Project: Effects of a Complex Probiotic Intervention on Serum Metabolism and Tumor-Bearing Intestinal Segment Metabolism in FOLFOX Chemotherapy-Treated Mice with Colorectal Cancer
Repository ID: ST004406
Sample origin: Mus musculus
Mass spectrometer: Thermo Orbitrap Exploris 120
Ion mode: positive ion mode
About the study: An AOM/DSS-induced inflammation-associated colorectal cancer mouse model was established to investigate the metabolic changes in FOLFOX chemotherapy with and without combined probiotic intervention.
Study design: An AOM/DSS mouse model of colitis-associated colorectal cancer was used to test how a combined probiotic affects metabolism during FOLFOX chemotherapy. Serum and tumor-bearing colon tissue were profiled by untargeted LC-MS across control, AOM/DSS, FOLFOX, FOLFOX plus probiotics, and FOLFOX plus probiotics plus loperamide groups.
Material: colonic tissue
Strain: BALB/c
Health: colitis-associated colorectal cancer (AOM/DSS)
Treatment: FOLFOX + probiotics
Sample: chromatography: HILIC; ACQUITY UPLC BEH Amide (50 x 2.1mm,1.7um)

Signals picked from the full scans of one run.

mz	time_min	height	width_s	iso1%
114.091	2.76	8.0e4	6	-
423.942	2.76	8.0e4	7	-
130.122	2.76	7.2e4	4	-
143.093	2.76	6.9e4	4	-
82.999	2.76	6.9e4	8	-
354.941	2.76	6.5e4	6	-
125.107	2.77	7.2e5	16	-
111.055	2.77	6.1e5	14	-
182.032	2.77	5.6e5	35	-
125.025	2.77	4.0e5	18	-
163.050	2.77	3.3e5	12	-
112.061	2.77	3.1e5	8	-
175.001	2.77	3.0e5	6	-
222.005	2.77	2.9e5	9	-
182.066	2.77	2.4e5	20	-
159.028	2.77	2.1e5	6	-
143.995	2.77	2.1e5	10	-
99.055	2.77	2.0e5	15	-
157.974	2.77	1.7e5	17	-
128.082	2.77	1.7e5	14	-
256.964	2.77	1.7e5	7	-
266.036	2.77	1.7e5	9	-
155.129	2.77	1.6e5	19	-
115.086	2.77	1.5e5	18	-
113.046	2.77	1.4e5	19	-
108.056	2.77	1.4e5	12	-
144.113	2.77	1.2e5	15	-
145.097	2.77	1.1e5	14	-
129.066	2.77	1.1e5	15	-
113.082	2.77	1.0e5	8	-
178.071	2.77	9.1e4	8	-
283.015	2.77	8.9e4	7	-
224.026	2.77	7.6e4	5	-
157.017	2.77	7.6e4	7	-
126.055	2.77	7.2e4	5	-
128.095	2.77	7.0e4	3	-
137.046	2.78	1.0e6	14	-
139.050	2.78	9.5e5	3	-
169.986	2.78	8.5e5	2	-
116.082	2.78	5.4e5	12	-
